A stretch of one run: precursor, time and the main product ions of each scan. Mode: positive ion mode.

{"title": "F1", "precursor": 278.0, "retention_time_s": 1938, "Mz": [276.2, 278.1, 278.3], "rel_int": [0.66, 1.00, 0.04]}

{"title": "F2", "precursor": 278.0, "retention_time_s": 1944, "Mz": [276.1, 278.0, 278.2], "rel_int": [0.42, 1.00, 0.40]}

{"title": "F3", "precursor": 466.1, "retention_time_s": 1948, "Mz": [464.2], "rel_int": [1.00]}

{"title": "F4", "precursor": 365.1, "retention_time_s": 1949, "Mz": [363.2, 363.3, 365.2], "rel_int": [0.33, 0.12, 1.00]}

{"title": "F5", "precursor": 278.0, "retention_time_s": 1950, "Mz": [276.2, 276.3, 278.1, 278.2], "rel_int": [0.20, 0.05, 1.00, 0.26]}

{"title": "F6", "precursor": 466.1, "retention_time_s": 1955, "Mz": [464.2, 466.2], "rel_int": [1.00, 0.13]}

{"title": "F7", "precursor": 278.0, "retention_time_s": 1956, "Mz": [276.2, 277.7, 278.1, 278.3], "rel_int": [0.14, 0.03, 1.00, 0.15]}

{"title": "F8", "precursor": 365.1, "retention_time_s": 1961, "Mz": [363.4, 365.2, 365.3], "rel_int": [0.03, 1.00, 0.31]}

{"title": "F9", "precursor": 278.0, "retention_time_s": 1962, "Mz": [276.3, 277.7, 278.1], "rel_int": [0.29, 0.09, 1.00]}

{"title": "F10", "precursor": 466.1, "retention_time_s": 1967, "Mz": [465.3, 466.1], "rel_int": [1.00, 0.13]}

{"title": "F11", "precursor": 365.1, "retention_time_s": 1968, "Mz": [363.4, 365.2, 365.3], "rel_int": [0.03, 1.00, 0.08]}

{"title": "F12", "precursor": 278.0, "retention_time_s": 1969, "Mz": [276.1, 276.4, 278.1], "rel_int": [0.67, 0.07, 1.00]}

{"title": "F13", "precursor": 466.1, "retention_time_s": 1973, "Mz": [464.3, 466.3], "rel_int": [1.00, 0.33]}

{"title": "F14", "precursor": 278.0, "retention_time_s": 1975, "Mz": [276.1, 278.1, 278.4], "rel_int": [0.72, 1.00, 0.09]}

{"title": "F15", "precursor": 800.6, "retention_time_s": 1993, "Mz": [301.1, 311.0, 313.1, 345.0, 353.2, 363.3, 370.1, 403.3, 416.1, 419.3, 435.8, 437.2, 477.2, 495.3, 500.1, 537.2, 560.2, 607.4, 637.4, 641.3, 663.2, 725.3], "rel_int": [0.43, 0.43, 0.36, 0.43, 0.52, 0.66, 0.41, 0.64, 0.42, 0.83, 0.41, 0.36, 0.61, 0.53, 0.43, 0.44, 0.44, 0.37, 0.48, 1.00, 0.37, 0.74]}

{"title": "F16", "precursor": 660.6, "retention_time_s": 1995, "Mz": [253.3, 255.1, 279.1, 281.2, 282.9, 307.1, 309.0, 321.1, 327.2, 329.1, 337.2, 369.2, 379.1, 387.2, 399.1, 469.1, 529.4, 585.4, 624.2, 625.3, 641.4, 642.5], "rel_int": [0.51, 0.53, 0.36, 0.47, 0.50, 0.36, 0.62, 0.50, 0.44, 0.45, 0.44, 0.38, 0.47, 0.41, 1.00, 0.38, 0.52, 0.35, 0.50, 0.42, 0.44, 0.41]}

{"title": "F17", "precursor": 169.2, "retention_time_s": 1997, "Mz": [81.8, 82.6, 109.4, 109.7, 110.2, 113.3, 114.9, 123.3, 123.7, 127.2, 133.4, 141.1, 141.5, 149.0, 149.5, 149.9, 150.4, 151.1, 151.6, 152.2, 158.6, 169.1], "rel_int": [0.01, 0.01, 1.00, 0.17, 0.04, 0.03, 0.02, 0.25, 0.03, 0.05, 0.02, 0.10, 0.01, 0.02, 0.04, 0.02, 0.01, 0.21, 0.02, 0.02, 0.05, 0.10]}

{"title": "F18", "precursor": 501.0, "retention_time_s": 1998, "Mz": [141.1, 169.3, 177.0, 181.1, 183.1, 201.1, 209.1, 223.0, 238.3, 251.0, 270.9, 279.2, 281.1, 283.0, 291.2, 313.1, 341.2, 393.2, 447.3, 465.2, 482.3, 483.2], "rel_int": [0.34, 0.37, 0.29, 0.24, 0.25, 0.24, 0.24, 0.46, 0.26, 0.26, 0.26, 0.24, 0.32, 0.27, 0.27, 0.28, 0.57, 0.25, 0.48, 0.71, 1.00, 0.82]}

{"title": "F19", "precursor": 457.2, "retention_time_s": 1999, "Mz": [179.2, 195.0, 197.1, 223.1, 235.1, 251.1, 267.2, 271.0, 283.0, 309.3, 311.1, 314.1, 325.0, 334.1, 353.3, 357.6, 369.9, 397.3, 423.3, 425.1, 438.3, 439.3], "rel_int": [0.26, 0.22, 0.33, 0.38, 0.27, 0.22, 0.43, 0.22, 0.47, 0.31, 0.29, 0.28, 0.22, 0.20, 0.24, 0.34, 0.29, 0.28, 0.28, 0.20, 0.61, 1.00]}

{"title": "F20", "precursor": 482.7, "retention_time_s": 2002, "Mz": [167.1, 196.7, 197.3, 207.1, 242.3, 242.8, 254.2, 254.7, 257.1, 257.5, 292.3, 296.2, 296.9, 328.1, 407.4, 423.3, 438.1, 447.6, 464.5, 464.7, 465.2, 467.1], "rel_int": [0.07, 0.25, 0.38, 0.28, 1.00, 0.07, 0.91, 0.08, 0.67, 0.04, 0.18, 0.56, 0.46, 0.36, 0.08, 0.26, 0.06, 0.29, 0.29, 0.04, 0.26, 0.14]}

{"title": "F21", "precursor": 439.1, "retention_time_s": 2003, "Mz": [165.1, 205.1, 210.1, 210.5, 245.3, 267.1, 274.1, 274.5, 296.2, 311.1, 378.4, 385.4, 385.9, 403.1, 409.2, 409.4, 409.8, 421.4, 421.8], "rel_int": [0.12, 0.03, 0.27, 0.02, 0.13, 0.11, 0.31, 0.03, 0.13, 0.09, 0.05, 0.27, 0.02, 0.11, 0.31, 0.08, 0.01, 1.00, 0.08]}

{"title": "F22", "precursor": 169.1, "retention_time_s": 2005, "Mz": [107.3, 108.4, 109.3, 109.7, 110.4, 111.3, 113.3, 123.3, 123.7, 124.3, 126.3, 127.3, 135.1, 140.1, 141.2, 141.5, 149.2, 150.5, 151.1, 151.6, 152.1, 169.1], "rel_int": [0.02, 0.02, 1.00, 0.15, 0.08, 0.04, 0.02, 0.21, 0.03, 0.02, 0.04, 0.03, 0.02, 0.02, 0.12, 0.02, 0.02, 0.07, 0.28, 0.03, 0.06, 0.03]}

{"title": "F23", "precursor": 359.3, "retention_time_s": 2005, "Mz": [121.5, 137.1, 169.1, 181.1, 191.2, 209.1, 221.2, 226.2, 271.0, 285.1, 286.8, 306.8, 313.2, 323.0, 329.3, 331.3, 332.4, 333.9, 341.2, 343.2, 348.8, 359.3], "rel_int": [0.02, 0.01, 0.01, 0.01, 0.01, 0.02, 0.01, 0.01, 0.02, 0.01, 0.01, 0.01, 0.01, 0.05, 0.01, 0.07, 0.02, 0.01, 0.05, 0.01, 0.02, 1.00]}

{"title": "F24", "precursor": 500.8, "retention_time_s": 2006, "Mz": [169.1, 181.0, 195.0, 197.0, 209.1, 235.0, 237.2, 254.9, 265.1, 281.1, 283.1, 293.1, 295.1, 311.1, 339.2, 341.2, 425.2, 464.3, 465.4, 481.2, 482.2, 483.3], "rel_int": [0.36, 0.30, 0.32, 0.37, 0.47, 0.49, 0.41, 0.48, 0.30, 0.41, 0.35, 0.38, 0.49, 0.33, 0.51, 0.33, 0.37, 0.33, 0.61, 0.60, 1.00, 0.52]}

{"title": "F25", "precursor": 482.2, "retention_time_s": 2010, "Mz": [141.1, 165.1, 165.5, 177.2, 177.6, 184.0, 214.9, 215.4, 222.9, 257.1, 257.5, 284.0, 361.4, 361.9, 395.1, 409.2, 409.6, 446.3, 453.3, 453.7, 464.3], "rel_int": [0.15, 0.73, 0.05, 0.86, 0.07, 0.06, 0.59, 0.04, 0.24, 0.47, 0.03, 0.04, 1.00, 0.09, 0.32, 0.82, 0.07, 0.26, 0.55, 0.03, 0.40]}

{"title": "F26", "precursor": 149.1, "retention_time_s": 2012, "Mz": [121.1, 131.1, 145.5, 149.1], "rel_int": [0.02, 0.02, 0.03, 1.00]}

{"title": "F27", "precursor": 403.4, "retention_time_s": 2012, "Mz": [139.1, 197.1, 237.2, 237.6, 297.1, 297.5, 329.3, 329.8, 343.9], "rel_int": [0.25, 0.35, 0.49, 0.02, 1.00, 0.08, 0.84, 0.07, 0.23]}

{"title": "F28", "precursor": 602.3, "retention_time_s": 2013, "Mz": [209.1, 237.1, 237.5, 242.8, 271.3, 282.3, 282.8, 291.9, 292.4, 301.9, 302.3, 311.1, 323.2, 323.7, 353.2, 353.6, 402.2, 413.3, 457.2, 470.8, 547.7, 550.9], "rel_int": [0.22, 1.00, 0.08, 0.27, 0.05, 0.86, 0.08, 0.59, 0.05, 0.54, 0.05, 0.20, 0.94, 0.07, 0.56, 0.05, 0.17, 0.29, 0.07, 0.06, 0.23, 0.57]}

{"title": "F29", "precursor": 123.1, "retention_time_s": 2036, "Mz": [122.4, 123.3], "rel_int": [0.05, 1.00]}

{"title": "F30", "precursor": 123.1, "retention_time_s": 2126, "Mz": [95.9, 123.3], "rel_int": [0.01, 1.00]}

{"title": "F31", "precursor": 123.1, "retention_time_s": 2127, "Mz": [95.4, 96.0, 123.3], "rel_int": [0.01, 0.01, 1.00]}

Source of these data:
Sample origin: Heteropterys umbellata
MS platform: Amazon SL (Bruker Daltonics amaZon series)
This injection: material: leaves; method: LC-MS/MS MRM positive mode, ion trap; extract: 80% ethanol
Dataset: Quantification and validation (MRM) of analysis - compounds isolated from Heteropterys umbellata (Malpighiaceae)
Repository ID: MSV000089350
